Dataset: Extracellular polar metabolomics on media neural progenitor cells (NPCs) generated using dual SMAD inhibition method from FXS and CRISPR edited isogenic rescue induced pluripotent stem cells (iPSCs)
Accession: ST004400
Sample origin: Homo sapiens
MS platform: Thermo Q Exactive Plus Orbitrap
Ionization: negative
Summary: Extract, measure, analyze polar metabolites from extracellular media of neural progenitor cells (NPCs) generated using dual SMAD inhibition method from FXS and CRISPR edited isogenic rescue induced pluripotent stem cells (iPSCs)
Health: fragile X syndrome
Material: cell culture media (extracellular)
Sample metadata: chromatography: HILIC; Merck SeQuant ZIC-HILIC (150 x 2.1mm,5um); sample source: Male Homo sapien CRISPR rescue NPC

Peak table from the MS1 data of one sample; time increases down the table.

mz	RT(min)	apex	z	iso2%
151.061	4.15	1.5e5	-	-
97.003	4.15	1.5e5	-	-
115.050	4.15	1.3e5	-	-
199.073	4.15	1.3e5	-	-
137.046	4.15	1.2e5	-	-
121.003	4.15	1.2e5	-	-
108.032	4.15	1.1e5	-	-
147.055	4.15	1.1e5	-	-
158.054	4.15	9.7e4	-	-
123.066	4.15	9.3e4	-	-
106.043	4.15	8.4e4	-	-
179.034	4.15	8.2e4	-	-
149.071	4.15	7.8e4	-	-
141.029	4.15	7.4e4	-	-
143.070	4.15	7.2e4	-	-
139.974	4.15	6.9e4	-	-
206.068	4.15	6.1e4	-	-
115.039	4.17	4.4e5	-	-
94.982	4.17	8.6e4	-	-
157.013	4.17	6.9e4	-	-
96.976	4.20	3.7e5	-	-
74.992	4.20	1.0e5	-	-
164.034	4.20	7.3e4	-	-
200.002	4.22	1.8e5	-	-
154.050	4.22	7.4e4	-	-
80.915	4.24	2.6e5	-	-
472.044	4.24	7.6e4	1	-
157.086	4.24	6.7e4	-	-
110.974	4.27	5.5e5	-	-
78.917	4.27	2.5e5	-	-
394.066	4.27	1.1e5	1	-
133.051	4.29	7.0e5	-	-
123.008	4.29	3.1e5	-	-
108.977	4.29	8.7e4	-	-
126.027	4.29	8.6e4	-	-
105.935	4.29	7.2e4	-	-
219.088	4.29	7.2e4	-	-
84.019	4.29	6.7e4	-	-
156.943	4.32	2.0e5	-	-
238.128	4.32	2.0e5	-	-
194.939	4.32	1.7e5	-	-
125.899	4.32	1.3e5	-	-
97.003	4.32	1.2e5	-	-
94.040	4.32	1.1e5	-	-
90.970	4.32	1.0e5	-	-
79.029	4.32	7.9e4	-	-
260.094	4.32	7.4e4	1	-
250.085	4.32	6.2e4	-	-
302.066	4.32	6.1e4	-	-
76.003	4.34	2.3e5	-	-
134.864	4.34	1.5e5	-	-
210.931	4.34	1.3e5	-	-
94.973	4.36	3.1e5	-	-
236.105	4.36	7.3e4	-	-
274.181	4.36	6.8e4	-	-
305.978	4.36	6.6e4	-	-
169.051	4.39	2.6e5	-	-
243.100	4.39	2.4e5	-	-
176.082	4.39	1.7e5	-	-
176.046	4.39	1.5e5	-	-
149.035	4.39	1.5e5	-	-
172.070	4.39	1.5e5	-	-
94.941	4.39	1.3e5	-	-
201.089	4.39	1.2e5	-	-
266.116	4.39	1.2e5	-	-
158.054	4.39	1.1e5	-	-
149.054	4.39	1.0e5	-	-
220.084	4.39	1.0e5	-	-
122.054	4.39	1.0e5	-	-
222.078	4.39	1.0e5	-	-
97.180	4.39	9.5e4	-	-
117.927	4.39	8.5e4	-	-
217.072	4.39	8.2e4	-	-
226.084	4.39	8.2e4	-	-
283.095	4.39	7.9e4	-	-
271.095	4.39	7.5e4	-	-
238.073	4.39	7.4e4	-	-
256.095	4.39	7.2e4	-	-
256.120	4.39	6.9e4	-	-
270.111	4.39	6.6e4	-	-
276.100	4.39	6.2e4	-	-
143.975	4.41	5.8e5	-	-
186.956	4.41	4.3e5	-	-
188.953	4.41	3.1e5	-	-
360.072	4.41	2.1e5	1	46
95.000	4.41	1.8e5	-	-
138.018	4.41	1.7e5	-	-
95.951	4.41	1.4e5	-	-
94.961	4.41	1.2e5	-	-
157.013	4.41	1.1e5	-	-
255.028	4.41	9.9e4	-	-
149.993	4.41	7.7e4	-	-
94.964	4.41	7.1e4	-	-
112.970	4.44	5.5e5	-	-
99.985	4.44	3.0e5	-	-
224.005	4.44	2.9e5	-	-
185.012	4.44	1.3e5	-	-
362.919	4.44	1.2e5	1	12
111.974	4.44	1.1e5	-	-
112.979	4.44	9.4e4	-	-
330.087	4.44	8.5e4	-	-
284.941	4.44	7.4e4	-	-
266.940	4.44	6.9e4	-	-
88.039	4.46	5.0e5	-	-
108.977	4.46	1.7e5	-	-
155.001	4.46	1.6e5	-	-
160.006	4.46	1.5e5	-	-
136.014	4.46	1.4e5	-	-
96.044	4.46	1.1e5	-	-
224.094	4.48	2.1e5	-	-
162.030	4.48	1.7e5	-	-
220.107	4.48	1.6e5	-	-
167.057	4.48	1.5e5	-	-
185.046	4.48	1.5e5	-	-
115.029	4.48	1.4e5	-	-
219.088	4.48	1.3e5	-	-
117.045	4.48	1.3e5	-	-
249.055	4.48	1.2e5	-	-
244.084	4.48	1.2e5	-	-
253.121	4.48	9.7e4	-	-
179.034	4.48	8.5e4	-	-
239.068	4.48	7.7e4	-	-
256.084	4.48	7.1e4	-	-
97.181	4.48	6.9e4	-	-
243.088	4.48	6.2e4	-	-
221.060	4.48	6.0e4	-	-
124.006	4.51	3.3e5	-	-
146.081	4.51	2.9e5	-	-
171.077	4.51	1.5e5	-	-
392.069	4.53	6.3e5	-	-
254.016	4.53	3.0e5	1	7
139.006	4.53	2.9e5	-	-
174.022	4.53	1.6e5	-	-
240.085	4.53	1.4e5	-	-
108.995	4.53	1.3e5	-	-
90.026	4.53	1.2e5	-	-
114.935	4.53	9.6e4	-	-
322.077	4.53	8.3e4	-	-
136.990	4.53	7.2e4	-	-
281.099	4.53	6.2e4	-	-
437.214	4.53	3.5e5	1	-
124.039	4.55	5.2e5	-	-
129.018	4.55	4.2e5	-	-
470.046	4.55	2.4e5	1	-
152.038	4.55	8.9e4	-	-
165.066	4.55	7.9e4	-	-
162.048	4.58	3.4e5	-	-
315.076	4.58	1.1e5	-	-
74.992	4.58	1.0e5	-	-
393.071	4.58	1.0e5	-	-
94.976	4.58	9.1e4	-	-
111.044	4.58	7.9e4	-	-
107.024	4.60	7.9e5	-	-
88.039	4.60	6.5e5	-	-
113.034	4.60	2.1e5	-	-
115.014	4.60	1.7e5	-	-
122.071	4.60	1.4e5	-	-
172.070	4.60	1.3e5	-	-
108.032	4.60	1.2e5	-	-
106.036	4.60	1.1e5	-	-
94.040	4.60	1.0e5	-	-
136.998	4.60	1.0e5	-	-
84.027	4.60	9.8e4	-	-
141.066	4.60	9.5e4	-	-
144.102	4.60	9.2e4	-	-
174.041	4.60	9.0e4	-	-
103.998	4.60	9.0e4	-	-
207.088	4.60	8.2e4	-	-
138.055	4.60	8.2e4	-	-
134.972	4.60	7.5e4	-	-
99.019	4.63	6.2e5	-	-
84.950	4.63	6.1e5	-	-
114.018	4.63	5.5e5	-	-
95.024	4.63	5.0e5	-	-
112.050	4.63	3.5e5	-	-
94.003	4.63	3.2e5	-	-
96.008	4.63	3.0e5	-	-
151.050	4.63	2.6e5	-	-
243.081	4.63	2.4e5	-	-
110.043	4.63	2.0e5	-	-
190.036	4.63	1.5e5	-	-
98.035	4.63	1.5e5	-	-
97.003	4.63	1.5e5	-	-
104.024	4.63	1.4e5	-	-
84.019	4.63	1.2e5	-	-
115.050	4.63	1.2e5	-	-
190.061	4.63	1.2e5	-	-
79.029	4.63	1.1e5	-	-
155.045	4.63	9.9e4	-	-
95.060	4.63	8.4e4	-	-
149.071	4.63	7.9e4	-	-
84.044	4.63	7.6e4	-	-
178.072	4.63	7.2e4	-	-
254.080	4.63	7.0e4	-	-
215.057	4.63	6.8e4	-	-
80.915	4.63	6.5e4	-	-
186.041	4.63	6.5e4	-	-
236.093	4.63	6.4e4	-	-
452.036	4.63	7.5e4	-	-
192.052	4.65	8.8e4	-	-
154.050	4.65	7.6e4	-	-
164.057	4.67	9.9e4	-	-
134.864	4.67	9.2e4	-	-
117.054	4.67	7.8e4	-	-
174.961	4.67	7.4e4	-	-
157.086	4.67	7.3e4	-	-
130.050	4.70	2.1e5	-	-
172.969	4.70	8.0e4	-	-
154.086	4.70	6.3e4	-	-
190.017	4.72	1.8e5	-	-
235.076	4.72	1.1e5	-	-
100.984	4.72	7.6e4	-	-
206.046	4.72	7.0e4	-	-
462.174	4.73	7.3e4	1	-
105.018	4.75	1.3e5	-	-
74.992	4.75	1.2e5	-	-
136.990	4.75	1.0e5	-	-
126.027	4.75	9.9e4	-	-
195.905	4.75	9.5e4	-	-
122.054	4.75	6.1e4	-	-
180.066	4.77	3.4e5	-	-
112.039	4.77	2.5e5	-	-
212.075	4.77	1.2e5	-	-
172.070	4.77	1.1e5	-	-
136.014	4.77	1.1e5	-	-
96.968	4.77	6.1e4	-	-
112.984	4.79	5.5e5	-	-
120.065	4.79	4.7e5	-	-
196.028	4.79	3.3e5	-	-
152.034	4.79	1.1e5	-	-
204.063	4.82	1.6e5	-	-
210.931	4.82	1.0e5	-	-
139.039	4.82	8.4e4	-	-
185.111	4.82	7.1e4	-	-
125.899	4.82	7.0e4	-	-
243.062	4.82	5.9e5	1	-
408.141	4.84	4.4e5	1	3
279.039	4.84	2.6e5	1	33
181.050	4.84	1.8e5	-	-
140.034	4.84	1.7e5	-	-
306.058	4.84	9.2e4	-	-
137.986	4.84	7.4e4	-	-
241.108	4.84	6.5e4	-	-
351.133	4.86	5.1e5	1	3
169.097	4.86	3.2e5	-	-
116.070	4.86	2.3e5	-	-
192.066	4.86	1.9e5	-	-
151.039	4.86	1.3e5	-	-
165.068	4.86	1.2e5	-	-
398.004	4.86	8.5e4	-	-
170.081	4.86	8.0e4	-	-
179.034	4.86	6.7e4	-	-
360.019	4.86	6.5e4	-	-
375.160	4.87	7.7e4	-	-
110.035	4.89	7.8e5	-	-
144.056	4.89	7.6e5	-	-
146.071	4.89	7.6e5	-	-
189.077	4.89	7.3e5	-	-
172.062	4.89	7.1e5	-	-
149.046	4.89	6.9e5	-	-
177.077	4.89	6.8e5	-	-
173.046	4.89	6.7e5	-	-
187.062	4.89	6.5e5	-	-
202.073	4.89	6.0e5	-	-
146.035	4.89	5.8e5	-	-
213.089	4.89	5.6e5	-	-
116.024	4.89	5.5e5	-	-
160.051	4.89	5.5e5	-	-
173.082	4.89	5.4e5	-	-
216.088	4.89	5.3e5	-	-
119.024	4.89	5.0e5	-	-
135.066	4.89	4.9e5	-	-
210.078	4.89	4.7e5	-	-
190.073	4.89	4.6e5	-	-
225.089	4.89	4.5e5	-	-
214.073	4.89	4.5e5	-	-
183.067	4.89	4.4e5	-	-
185.082	4.89	4.4e5	-	-
200.093	4.89	4.2e5	-	-
135.055	4.89	4.2e5	-	-
152.045	4.89	4.1e5	-	-
201.077	4.89	4.0e5	-	-
150.030	4.89	3.9e5	-	-
161.082	4.89	3.9e5	-	-
158.046	4.89	3.8e5	-	-
196.062	4.89	3.8e5	-	-
156.056	4.89	3.7e5	-	-
174.066	4.89	3.7e5	-	-
188.057	4.89	3.5e5	-	-
191.057	4.89	3.4e5	-	-
120.019	4.89	3.4e5	-	-
162.078	4.89	3.4e5	-	-
212.094	4.89	3.3e5	-	-
155.035	4.89	3.1e5	-	-
203.093	4.89	3.1e5	-	-
89.013	4.89	3.0e5	-	-
191.093	4.89	3.0e5	-	-
169.051	4.89	3.0e5	-	-
200.057	4.89	2.9e5	-	-
178.061	4.89	2.8e5	-	-
179.055	4.89	2.7e5	-	-
204.088	4.89	2.7e5	-	-
211.073	4.89	2.7e5	-	-
177.041	4.89	2.6e5	-	-
166.061	4.89	2.6e5	-	-
148.062	4.89	2.5e5	-	-
205.072	4.89	2.5e5	-	-
199.073	4.89	2.4e5	-	-
193.072	4.89	2.4e5	-	-
158.035	4.89	2.4e5	-	-
230.104	4.89	2.3e5	-	-
115.014	4.89	2.3e5	-	-
176.082	4.89	2.3e5	-	-
176.046	4.89	2.3e5	-	-
176.057	4.89	2.2e5	-	-
226.073	4.89	2.2e5	-	-
104.024	4.89	2.1e5	-	-
142.040	4.89	2.0e5	-	-
201.089	4.89	2.0e5	-	-
185.046	4.89	2.0e5	-	-
199.062	4.89	2.0e5	-	-
147.055	4.89	2.0e5	-	-
188.093	4.89	2.0e5	-	-
232.084	4.89	2.0e5	-	-
151.061	4.89	1.9e5	-	-
182.046	4.89	1.9e5	-	-
149.035	4.89	1.9e5	-	-
172.051	4.89	1.9e5	-	-
97.003	4.89	1.8e5	-	-
227.105	4.89	1.8e5	-	-
117.045	4.89	1.8e5	-	-
213.077	4.89	1.8e5	-	-
153.029	4.89	1.7e5	-	-
126.018	4.89	1.7e5	-	-
187.073	4.89	1.7e5	-	-
123.030	4.89	1.6e5	-	-
178.072	4.89	1.6e5	-	-
94.040	4.89	1.6e5	-	-
108.032	4.89	1.6e5	-	-
170.046	4.89	1.6e5	-	-
115.050	4.89	1.5e5	-	-
252.100	4.89	1.5e5	-	-
212.057	4.89	1.5e5	-	-
217.072	4.89	1.5e5	-	-
231.100	4.89	1.5e5	-	-
165.040	4.89	1.4e5	-	-
146.045	4.89	1.4e5	-	-
218.068	4.89	1.4e5	-	-
226.109	4.89	1.3e5	-	-
257.115	4.89	1.3e5	-	-
219.088	4.89	1.1e5	-	-
123.066	4.89	1.1e5	-	-
190.061	4.89	1.1e5	-	-
215.056	4.89	1.1e5	-	-
267.100	4.89	1.1e5	-	-
95.060	4.89	1.1e5	-	-
197.057	4.89	1.0e5	-	-
240.100	4.89	1.0e5	-	-
220.083	4.89	9.8e4	-	-
282.111	4.89	9.6e4	-	-
141.029	4.89	9.5e4	-	-
72.008	4.89	9.4e4	-	-
206.068	4.89	9.2e4	-	-
155.045	4.89	9.0e4	-	-
246.099	4.89	9.0e4	-	-
244.120	4.89	8.8e4	-	-
234.099	4.89	8.5e4	-	-
268.095	4.89	8.5e4	-	-
245.078	4.89	8.4e4	-	-
259.095	4.89	8.3e4	-	-
221.067	4.89	8.3e4	-	-
229.072	4.89	8.3e4	-	-
241.120	4.89	7.8e4	-	-
216.052	4.89	7.8e4	-	-
296.127	4.89	7.6e4	-	-
238.084	4.89	7.4e4	-	-
285.111	4.89	7.3e4	-	-
308.127	4.89	6.8e4	-	-
224.057	4.89	6.7e4	-	-
309.122	4.89	6.1e4	-	-
76.003	4.91	3.9e5	-	-
122.024	4.91	2.2e5	-	-
100.003	4.91	1.3e5	-	-
139.014	4.91	1.0e5	-	-
431.169	4.91	8.8e4	1	-
153.055	4.91	7.4e4	-	-
407.902	4.91	7.4e4	-	-
143.082	4.91	7.0e4	-	-
215.128	4.94	1.7e5	-	-
416.015	4.94	1.5e5	-	-
146.024	4.94	1.1e5	-	-
293.176	4.94	3.0e5	-	-
267.066	4.96	8.4e5	-	-
96.976	4.96	4.6e5	-	-
115.002	4.96	4.0e5	-	-
89.036	4.96	1.4e5	-	-
99.044	4.96	1.2e5	-	-
140.071	4.96	1.2e5	-	-
133.991	4.96	8.9e4	-	-
103.998	4.96	8.6e4	-	-
